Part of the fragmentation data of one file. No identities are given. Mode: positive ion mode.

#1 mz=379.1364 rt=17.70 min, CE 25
strong (>30%): 379.1364
medium (5-30%): 203.0699 167.1063
weak (<5%): 136.0474 203.1043 169.1219 244.0945 168.1094 267.1740 204.0645

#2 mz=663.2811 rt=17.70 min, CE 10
strong (>30%): 663.2809

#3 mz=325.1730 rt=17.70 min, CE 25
strong (>30%): 164.0692 182.0797
medium (5-30%): 136.0747 126.0904

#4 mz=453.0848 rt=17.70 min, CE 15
strong (>30%): 277.0521
medium (5-30%): 319.0627 453.0797
weak (<5%): 86.0602

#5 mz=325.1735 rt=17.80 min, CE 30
strong (>30%): 164.0692
medium (5-30%): 182.0797 136.0747
weak (<5%): 126.0906

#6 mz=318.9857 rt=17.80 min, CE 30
strong (>30%): 239.0286
medium (5-30%): 221.0179 224.0050 195.0385 240.0319 254.0328
weak (<5%): 255.8809 125.9347

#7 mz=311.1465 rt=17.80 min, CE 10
strong (>30%): 311.1466 270.0423
weak (<5%): 288.0531 293.1378

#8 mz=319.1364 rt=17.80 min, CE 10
strong (>30%): 319.1360
weak (<5%): 278.0448 178.2288 295.9020 277.1101 297.0631

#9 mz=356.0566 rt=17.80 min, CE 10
strong (>30%): 271.0400
medium (5-30%): 333.0643 333.0764 356.0563 315.0540 332.9160 351.0855 333.0396
weak (<5%): 268.0908

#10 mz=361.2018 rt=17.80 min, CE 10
strong (>30%): 361.2012
weak (<5%): 343.1904 320.1008 343.1334 278.7851 185.1535 107.9504 319.9308 193.9729 222.2813 139.0968 98.0094 357.1902 56.0823 67.8908

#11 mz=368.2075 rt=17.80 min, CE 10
strong (>30%): 368.2075
weak (<5%): 193.1206

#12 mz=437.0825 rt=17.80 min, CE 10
strong (>30%): 437.0819 261.0500
medium (5-30%): 221.0036 409.0396
weak (<5%): 381.0454

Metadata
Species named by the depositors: Homo sapiens
Project: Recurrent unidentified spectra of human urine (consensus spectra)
